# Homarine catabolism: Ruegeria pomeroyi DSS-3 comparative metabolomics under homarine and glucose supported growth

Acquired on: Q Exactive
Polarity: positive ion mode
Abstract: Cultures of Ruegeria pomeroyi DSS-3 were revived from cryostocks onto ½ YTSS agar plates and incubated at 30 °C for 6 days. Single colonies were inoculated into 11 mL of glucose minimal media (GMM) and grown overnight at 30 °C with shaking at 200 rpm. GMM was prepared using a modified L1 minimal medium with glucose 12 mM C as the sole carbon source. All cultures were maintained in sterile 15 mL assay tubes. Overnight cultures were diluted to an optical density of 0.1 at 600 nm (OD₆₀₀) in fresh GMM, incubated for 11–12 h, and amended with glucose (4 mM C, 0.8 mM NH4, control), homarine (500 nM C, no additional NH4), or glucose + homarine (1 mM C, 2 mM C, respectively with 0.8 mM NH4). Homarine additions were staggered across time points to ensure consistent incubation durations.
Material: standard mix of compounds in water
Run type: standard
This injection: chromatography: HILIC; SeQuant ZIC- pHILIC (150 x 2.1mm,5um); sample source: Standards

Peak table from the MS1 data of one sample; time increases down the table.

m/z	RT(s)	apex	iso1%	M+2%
137.1074	300	4.2e4	-	-
349.1443	300	1.3e5	-	-
135.0540	300	5.0e4	-	-
105.0449	302	7.1e4	-	-
75.1005	302	6.9e4	-	-
94.0456	302	5.7e4	-	-
158.0811	302	4.7e4	-	-
145.9855	303	7.8e4	-	-
122.0716	303	7.0e4	-	-
135.6502	304	1.2e5	-	-
136.4752	304	1.2e5	-	-
109.0513	304	8.8e4	-	-
123.8915	304	4.6e4	-	-
178.1591	305	2.7e5	-	-
156.1020	305	5.7e4	-	-
429.2609	305	5.0e4	-	-
160.0619	306	2.0e5	-	-
536.1651	306	7.3e4	-	-
190.0500	306	5.6e4	-	-
473.3964	307	1.0e5	-	-
116.1074	307	4.4e4	-	-
396.3947	307	3.6e4	-	-
158.0439	308	7.8e4	-	-
94.0406	308	6.7e4	-	-
226.8079	308	5.0e4	-	-
256.2637	308	4.3e4	-	-
347.1494	309	1.4e5	-	-
88.1127	309	4.9e4	-	-
343.2954	310	6.9e4	-	-
123.0554	310	3.6e4	-	-
178.0917	311	5.6e4	-	-
239.0102	312	4.9e4	-	-
117.0661	313	3.9e4	-	-
172.1194	314	1.6e5	-	-
60.0582	314	1.3e5	-	-
174.1126	314	7.9e4	-	-
105.0449	314	6.6e4	-	-
290.2687	314	6.4e4	-	-
107.0608	314	3.6e4	-	-
82.0532	314	6.9e4	-	-
96.0813	314	4.7e4	-	-
66.0346	315	3.9e4	-	-
329.2794	315	3.1e4	-	-
180.1595	316	6.2e4	-	-
114.0915	317	2.5e5	-	-
103.0871	318	4.1e4	-	-
105.0448	319	5.8e4	-	-
151.1312	319	4.1e4	-	-
358.0908	320	5.8e4	-	-
69.0455	320	4.8e4	-	-
192.1748	320	2.9e4	-	-
67.0424	321	3.5e4	-	-
152.0221	322	1.2e5	-	-
161.0962	322	6.8e4	-	-
114.3837	322	5.9e4	-	-
148.1121	322	4.0e4	-	-
93.0453	322	3.9e4	-	-
217.1073	322	3.5e4	-	-
117.0663	322	3.1e4	-	-
256.2635	322	3.0e4	-	-
249.1072	323	1.2e5	-	-
493.3271	323	3.1e4	-	-
235.0807	324	3.0e4	-	-
260.1647	325	4.9e4	-	-
217.0146	325	3.4e4	-	-
228.1222	326	1.2e5	-	-
137.0516	326	4.5e4	-	-
420.3314	326	3.4e4	-	-
451.4005	327	1.0e5	-	-
177.0748	327	8.8e4	-	-
114.3836	327	7.3e4	-	-
347.1360	327	4.4e4	-	-
179.1624	327	4.1e4	-	-
394.3524	327	2.3e4	-	-
226.1591	328	5.4e4	-	-
116.1072	328	3.9e4	-	-
151.0966	328	3.7e4	-	-
193.1337	328	3.3e4	-	-
137.1155	329	6.0e4	-	-
98.0605	329	3.3e4	-	-
123.8901	329	2.5e4	-	-
325.1541	330	1.2e5	-	-
244.2637	330	4.3e4	-	-
123.0557	330	3.6e4	-	-
171.1380	330	2.9e4	-	-
288.2896	330	2.7e4	-	-
407.2652	333	7.0e4	-	-
332.1856	333	3.2e4	-	-
113.9527	333	4.4e4	-	-
86.0719	333	3.8e4	-	-
228.2324	333	2.7e4	-	-
155.0928	334	1.8e5	-	-
113.7505	334	7.7e4	-	-
198.1279	334	4.5e4	-	-
147.0029	335	2.0e5	-	-
352.1977	335	9.8e4	-	-
271.0165	335	6.2e4	-	-
88.1127	335	4.4e4	-	-
314.0917	335	4.2e4	-	-
226.8048	335	3.8e4	-	-
